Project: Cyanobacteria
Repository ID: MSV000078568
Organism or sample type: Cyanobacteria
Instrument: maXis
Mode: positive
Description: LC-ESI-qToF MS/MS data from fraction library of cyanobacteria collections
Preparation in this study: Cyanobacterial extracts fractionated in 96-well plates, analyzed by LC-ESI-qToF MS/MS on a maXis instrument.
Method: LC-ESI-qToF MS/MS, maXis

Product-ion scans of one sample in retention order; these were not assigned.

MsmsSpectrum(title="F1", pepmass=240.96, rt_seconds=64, ms2=[
    (80.95, 59),
    (122.08, 52),
    (134.59, 69),
    (134.98, 49),
    (135.93, 59),
    (138.68, 51),
    (138.76, 55),
    (141.38, 59),
    (144.26, 53),
    (150.04, 61),
    (158.05, 55),
    (162.97, 999),
    (163.98, 83),
    (164.97, 60),
    (180.98, 558),
    (182.98, 95),
    (193.05, 63),
    (193.96, 49),
    (198.48, 65),
    (199.00, 49),
    (200.97, 61),
    (224.92, 67),
    (236.90, 48),
    (238.97, 132),
    (239.16, 61),
    (240.99, 64),
    (241.11, 76),
    (241.15, 69)
])

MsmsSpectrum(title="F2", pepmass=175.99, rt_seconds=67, ms2=[
    (65.76, 76),
    (90.48, 139),
    (97.99, 250),
    (99.49, 206),
    (101.00, 270),
    (107.00, 331),
    (108.00, 122),
    (108.49, 120),
    (109.00, 67),
    (116.01, 462),
    (116.51, 66),
    (117.50, 69),
    (125.01, 91),
    (126.51, 73),
    (127.51, 76),
    (129.49, 116),
    (134.98, 72),
    (137.00, 781),
    (137.51, 146),
    (138.00, 199),
    (138.49, 182),
    (139.01, 66),
    (146.01, 999),
    (146.51, 139),
    (147.00, 131),
    (155.01, 69),
    (163.04, 69),
    (176.13, 91)
])

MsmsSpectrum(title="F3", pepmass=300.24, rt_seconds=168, ms2=[
    (68.88, 44),
    (117.04, 50),
    (140.14, 75),
    (171.12, 51),
    (179.96, 42),
    (194.97, 44),
    (196.57, 43),
    (197.97, 47),
    (200.96, 56),
    (210.15, 47),
    (218.91, 47),
    (220.10, 48),
    (220.93, 44),
    (223.09, 51),
    (223.97, 43),
    (229.09, 49),
    (234.05, 41),
    (240.99, 54),
    (246.99, 43),
    (257.01, 77),
    (257.25, 43),
    (261.19, 46),
    (263.73, 49),
    (285.04, 49),
    (298.25, 46),
    (298.32, 46),
    (300.07, 67),
    (300.28, 999)
])

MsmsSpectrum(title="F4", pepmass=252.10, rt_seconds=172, ms2=[
    (86.24, 315),
    (123.04, 346),
    (124.14, 401),
    (149.09, 322),
    (149.52, 322),
    (151.02, 322),
    (172.13, 354),
    (176.91, 385),
    (176.95, 299),
    (177.09, 425),
    (177.17, 307),
    (179.11, 377),
    (184.49, 315),
    (208.56, 385),
    (209.12, 409),
    (213.50, 487),
    (221.51, 401),
    (222.07, 409),
    (228.65, 456),
    (229.07, 338),
    (234.12, 354),
    (234.61, 472),
    (248.03, 377),
    (249.14, 315),
    (250.12, 315),
    (250.57, 377),
    (252.07, 322),
    (252.13, 999)
])

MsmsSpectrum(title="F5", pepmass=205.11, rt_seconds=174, ms2=[
    (89.24, 80),
    (108.52, 84),
    (119.08, 84),
    (122.84, 84),
    (130.03, 92),
    (131.03, 107),
    (133.53, 82),
    (136.07, 107),
    (137.50, 118),
    (145.10, 84),
    (145.94, 92),
    (146.07, 131),
    (151.07, 82),
    (159.08, 82),
    (162.97, 172),
    (163.53, 82),
    (164.34, 84),
    (164.98, 86),
    (167.03, 88),
    (170.08, 84),
    (173.58, 90),
    (178.12, 821),
    (184.17, 86),
    (186.12, 118),
    (189.11, 92),
    (198.99, 86),
    (199.07, 92),
    (205.13, 999)
])

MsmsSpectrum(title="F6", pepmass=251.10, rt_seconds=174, ms2=[
    (53.61, 39),
    (60.36, 36),
    (96.49, 36),
    (107.05, 41),
    (132.05, 37),
    (151.07, 61),
    (153.05, 49),
    (153.13, 50),
    (154.06, 41),
    (160.13, 36),
    (161.03, 43),
    (162.98, 44),
    (174.00, 36),
    (179.19, 45),
    (181.06, 36),
    (189.13, 35),
    (193.03, 39),
    (193.08, 40),
    (218.58, 40),
    (222.08, 44),
    (227.05, 36),
    (228.56, 44),
    (235.21, 51),
    (239.06, 36),
    (243.84, 36),
    (249.11, 38),
    (249.15, 81),
    (251.12, 999)
])

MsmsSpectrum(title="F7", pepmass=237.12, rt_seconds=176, ms2=[
    (97.03, 24),
    (103.09, 22),
    (115.80, 34),
    (119.25, 27),
    (124.04, 25),
    (133.07, 26),
    (133.82, 25),
    (137.06, 27),
    (152.98, 22),
    (157.10, 31),
    (159.94, 22),
    (162.97, 28),
    (166.22, 35),
    (167.01, 28),
    (177.09, 24),
    (183.59, 25),
    (189.13, 33),
    (193.12, 27),
    (195.13, 26),
    (195.99, 24),
    (211.07, 26),
    (212.92, 23),
    (216.08, 22),
    (227.81, 30),
    (235.13, 119),
    (236.99, 26),
    (237.11, 41),
    (237.15, 999)
])

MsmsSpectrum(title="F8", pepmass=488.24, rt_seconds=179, ms2=[
    (169.10, 20),
    (177.12, 26),
    (180.63, 23),
    (188.09, 20),
    (216.18, 19),
    (225.17, 21),
    (264.46, 27),
    (279.14, 19),
    (280.77, 21),
    (287.02, 19),
    (296.02, 21),
    (403.23, 21),
    (412.28, 32),
    (413.27, 110),
    (414.27, 51),
    (431.27, 21),
    (431.33, 19),
    (432.29, 31),
    (452.05, 21),
    (467.77, 21),
    (468.32, 19),
    (470.29, 77),
    (476.78, 19),
    (485.23, 28),
    (485.29, 34),
    (485.78, 20),
    (486.24, 42),
    (488.30, 999)
])

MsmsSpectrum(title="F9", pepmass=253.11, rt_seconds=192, ms2=[
    (86.23, 65),
    (93.03, 66),
    (105.07, 71),
    (123.04, 346),
    (125.00, 66),
    (129.53, 81),
    (134.56, 77),
    (134.72, 74),
    (136.71, 80),
    (137.06, 155),
    (138.07, 330),
    (139.07, 132),
    (156.04, 86),
    (181.08, 75),
    (193.12, 74),
    (203.06, 65),
    (207.05, 106),
    (208.11, 94),
    (224.92, 66),
    (233.12, 97),
    (234.00, 65),
    (234.13, 80),
    (235.09, 65),
    (240.09, 71),
    (250.19, 79),
    (251.13, 90),
    (251.19, 102),
    (253.14, 999)
])

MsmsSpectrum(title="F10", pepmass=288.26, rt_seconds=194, ms2=[
    (105.03, 93),
    (109.10, 71),
    (114.12, 72),
    (116.11, 66),
    (120.10, 82),
    (139.08, 80),
    (145.11, 63),
    (147.05, 68),
    (152.05, 68),
    (152.95, 63),
    (154.12, 79),
    (158.13, 71),
    (171.03, 99),
    (185.14, 96),
    (192.58, 63),
    (216.20, 80),
    (218.05, 65),
    (247.08, 65),
    (248.13, 74),
    (251.73, 74),
    (253.52, 71),
    (261.61, 84),
    (269.08, 93),
    (273.21, 74),
    (285.29, 65),
    (286.31, 142),
    (288.14, 66),
    (288.29, 999)
])

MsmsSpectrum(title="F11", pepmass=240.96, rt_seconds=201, ms2=[
    (60.00, 50),
    (66.28, 52),
    (105.07, 56),
    (130.16, 46),
    (139.06, 60),
    (145.17, 51),
    (157.09, 47),
    (160.00, 48),
    (162.97, 999),
    (163.01, 96),
    (163.03, 68),
    (163.98, 50),
    (164.98, 68),
    (175.03, 72),
    (175.97, 56),
    (180.99, 299),
    (181.98, 59),
    (182.98, 55),
    (184.09, 58),
    (189.16, 47),
    (198.99, 63),
    (203.11, 62),
    (204.09, 50),
    (206.97, 47),
    (220.09, 80),
    (239.12, 64),
    (240.99, 71),
    (241.12, 107)
])

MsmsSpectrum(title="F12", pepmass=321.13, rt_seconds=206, ms2=[
    (52.99, 83),
    (122.11, 75),
    (127.07, 77),
    (130.09, 77),
    (152.99, 86),
    (162.97, 689),
    (163.03, 80),
    (164.99, 78),
    (180.98, 222),
    (195.12, 80),
    (198.15, 72),
    (199.00, 136),
    (209.15, 94),
    (210.16, 70),
    (239.07, 97),
    (240.99, 205),
    (242.98, 124),
    (244.97, 80),
    (245.95, 80),
    (246.09, 70),
    (283.91, 84),
    (285.54, 88),
    (313.21, 73),
    (318.54, 72),
    (319.19, 86),
    (321.11, 70),
    (321.17, 999),
    (321.28, 161)
])
